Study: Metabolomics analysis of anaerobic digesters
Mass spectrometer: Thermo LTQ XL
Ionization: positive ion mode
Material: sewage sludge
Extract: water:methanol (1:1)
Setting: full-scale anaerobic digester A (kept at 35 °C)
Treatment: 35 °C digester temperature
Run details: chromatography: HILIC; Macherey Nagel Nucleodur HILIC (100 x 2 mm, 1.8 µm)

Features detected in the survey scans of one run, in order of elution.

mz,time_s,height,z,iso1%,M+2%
288.117,330,1.2e4,-,-,-
307.036,330,1.1e4,-,-,-
112.050,331,1.5e5,-,-,-
81.987,331,5.5e4,-,-,-
276.280,331,1.9e4,-,-,-
88.075,332,2.6e5,-,-,-
182.948,332,2.0e4,-,-,-
397.294,332,1.0e4,-,-,-
166.072,332,9.3e3,-,-,-
326.066,332,8.8e3,-,-,-
386.238,333,3.8e4,1,20,-
350.289,334,1.1e4,-,-,-
325.072,335,1.1e4,-,-,-
88.075,336,2.7e5,-,-,-
165.109,336,1.4e4,-,-,-
60.044,337,3.6e5,-,-,-
69.044,337,2.7e5,-,-,-
206.024,337,8.6e3,-,-,-
179.972,337,1.6e4,-,-,-
452.394,337,8.3e3,-,-,-
103.955,338,2.2e4,-,-,-
274.267,338,1.8e4,-,-,-
286.106,338,1.7e4,-,-,-
79.991,338,1.1e4,-,-,-
142.016,341,3.8e4,-,-,-
198.922,341,1.0e4,-,-,-
328.321,342,1.1e4,-,-,-
276.280,342,1.1e4,-,-,-
553.208,342,1.0e4,-,-,-
69.044,343,2.7e5,-,-,-
260.933,343,2.4e4,-,-,-
288.117,343,1.2e4,-,-,-
407.167,343,8.4e3,-,-,-
111.066,344,3.2e4,-,-,-
104.992,344,3.0e4,-,-,-
152.959,344,2.9e4,-,-,-
168.933,344,1.5e4,-,-,-
162.946,344,1.3e4,-,-,-
96.921,344,1.2e4,-,-,-
146.980,345,2.4e5,-,-,-
181.028,345,1.4e4,-,-,-
214.988,345,8.7e3,-,-,-
287.116,346,1.1e5,1,10,4
268.096,346,1.6e4,-,-,-
152.056,347,2.7e5,-,-,-
288.110,347,6.1e4,1,7,-
258.181,347,1.9e4,-,-,-
149.022,347,1.1e4,-,-,-
60.044,347,3.1e5,1,2,-
404.248,347,2.8e4,-,-,-
105.042,347,2.8e4,-,-,-
513.203,347,1.4e4,-,-,-
166.974,348,1.3e4,-,-,-
147.983,348,1.0e4,-,-,-
294.154,348,9.5e3,-,-,-
408.331,348,9.3e3,-,-,-
83.060,349,3.2e4,-,-,-
286.121,350,1.8e4,-,-,-
453.209,350,1.8e4,-,-,-
364.091,350,1.3e4,-,-,-
80.993,350,9.2e3,-,-,-
389.062,350,8.3e3,-,-,-
432.280,351,7.7e4,1,19,-
140.001,351,2.0e4,-,-,-
269.107,351,1.4e4,-,-,-
413.287,351,8.8e3,-,-,-
146.980,352,1.9e5,-,-,-
325.072,352,1.1e4,-,-,-
60.063,352,9.0e3,-,-,-
324.845,352,8.6e3,-,-,-
235.913,353,3.5e4,-,-,-
105.042,353,2.1e4,-,-,-
319.303,353,1.7e4,-,-,-
546.399,353,1.4e4,-,-,-
277.960,353,1.3e4,-,-,-
372.347,354,2.1e4,-,-,-
81.044,354,1.2e4,-,-,-
370.331,354,1.1e4,-,-,-
286.122,354,1.1e4,-,-,-
229.101,355,2.8e4,-,-,-
252.109,355,1.0e4,-,-,-
266.053,356,2.3e4,-,-,-
152.959,356,2.2e4,-,-,-
244.263,356,1.2e4,-,-,-
339.141,356,1.1e4,-,-,-
233.914,357,3.3e4,-,-,-
206.025,357,9.8e3,-,-,-
435.250,357,8.0e3,-,-,-
60.044,357,2.6e5,-,-,-
268.104,357,2.4e5,-,-,-
318.300,357,1.1e5,-,-,-
181.028,357,1.7e4,-,-,-
200.902,357,1.6e4,-,-,-
326.067,357,1.4e4,-,-,-
325.072,357,9.4e3,-,-,-
200.023,357,9.1e3,-,-,-
112.895,358,2.0e4,-,-,-
124.086,358,2.0e4,-,-,-
246.242,358,1.5e4,-,-,-
250.079,358,1.4e4,-,-,-
471.327,358,8.1e3,-,-,-
113.071,359,1.7e4,-,-,-
82.052,359,8.3e3,-,-,-
364.306,360,1.1e4,-,-,-
411.320,360,8.1e3,-,-,-
113.054,362,1.8e4,-,-,-
503.376,362,9.9e3,-,-,-
430.264,364,3.1e4,-,-,-
59.061,364,1.1e4,-,-,-
96.922,364,9.5e3,-,-,-
362.326,364,8.1e3,-,-,-
104.992,365,3.6e4,-,-,-
120.966,365,2.7e4,-,-,-
448.275,365,2.7e4,1,25,-
165.109,365,2.5e4,-,-,-
136.940,365,1.2e4,-,-,-
112.053,365,8.7e3,-,-,-
120.966,366,2.2e4,-,-,-
455.188,367,5.4e4,1,21,-
267.171,367,8.1e3,-,-,-
254.175,367,5.0e4,-,-,-
96.921,367,1.7e4,-,-,-
153.059,368,1.7e4,-,-,-
112.895,368,1.4e4,-,-,-
64.015,369,3.4e5,-,-,-
453.357,370,1.5e4,-,-,-
451.193,370,1.3e4,-,-,-
287.116,371,3.9e4,-,-,-
269.107,371,2.3e4,-,-,-
290.085,371,1.7e4,-,-,-
475.308,371,1.3e4,-,-,-
190.012,371,1.2e4,-,-,-
493.297,372,1.6e4,-,-,-
469.203,373,1.2e4,-,-,-
307.063,373,8.9e3,-,-,-
101.071,374,1.8e5,-,-,-
60.044,375,3.0e5,-,-,-
491.298,375,2.5e5,1,28,-
459.350,375,1.2e4,-,-,-
511.395,376,9.0e4,1,27,-
306.059,376,4.7e4,-,-,-
453.332,376,1.8e4,-,-,-
114.091,376,1.6e4,-,-,-
471.183,376,1.4e4,-,-,-
536.389,376,8.6e3,-,-,-
326.378,377,1.4e5,1,19,-
475.341,377,1.6e4,-,-,-
287.116,377,3.6e4,1,20,-
498.400,377,1.0e4,-,-,-
96.922,377,8.0e3,-,-,-
455.349,378,2.5e4,1,23,-
475.314,378,2.1e4,-,-,-
481.261,378,1.2e4,-,-,-
344.228,378,9.8e3,-,-,-
245.096,378,8.9e3,-,-,-
326.157,378,8.4e3,-,-,-
476.305,380,9.3e4,1,23,-
165.109,380,2.5e4,-,-,-
114.091,380,1.6e4,-,-,-
408.332,380,8.4e3,-,-,-
60.044,381,3.2e5,-,-,-
230.247,381,1.2e5,1,15,-
497.234,381,3.5e4,1,24,-
286.150,381,1.2e4,-,-,-
82.052,381,1.0e4,-,-,-
397.293,381,9.6e3,-,-,-
104.992,382,2.5e4,-,-,-
381.152,382,2.3e4,-,-,-
459.350,382,1.1e4,-,-,-
411.322,382,9.4e3,-,-,-
60.044,384,3.2e5,-,-,-
360.222,384,5.1e4,-,-,-
356.388,384,2.5e4,1,38,-
365.178,384,2.2e4,-,-,-
495.219,384,1.8e4,-,-,-
463.302,384,9.2e3,-,-,-
523.302,384,8.2e3,-,-,-
230.247,385,1.6e5,1,11,-
244.092,385,8.4e4,-,-,-
270.315,385,4.4e4,1,17,-
347.167,385,1.0e4,-,-,-
302.269,385,9.3e3,-,-,-
81.044,385,9.1e3,-,-,-
332.331,386,5.1e4,1,20,-
406.202,386,1.1e5,1,27,4
342.212,386,7.9e4,1,15,-
474.290,386,2.2e4,-,-,-
83.060,386,1.9e4,-,-,-
302.146,386,1.1e4,-,-,-
282.048,386,9.4e3,-,-,-
328.321,387,3.6e4,-,-,-
290.268,388,8.9e4,1,18,-
400.357,388,1.5e4,-,-,-
120.966,388,8.5e3,-,-,-
101.071,389,2.5e5,-,-,-
123.091,389,9.5e4,-,-,-
363.141,389,2.5e4,-,-,-
340.357,389,9.1e3,-,-,-
165.109,390,3.9e4,-,-,-
274.237,390,2.0e4,-,-,-
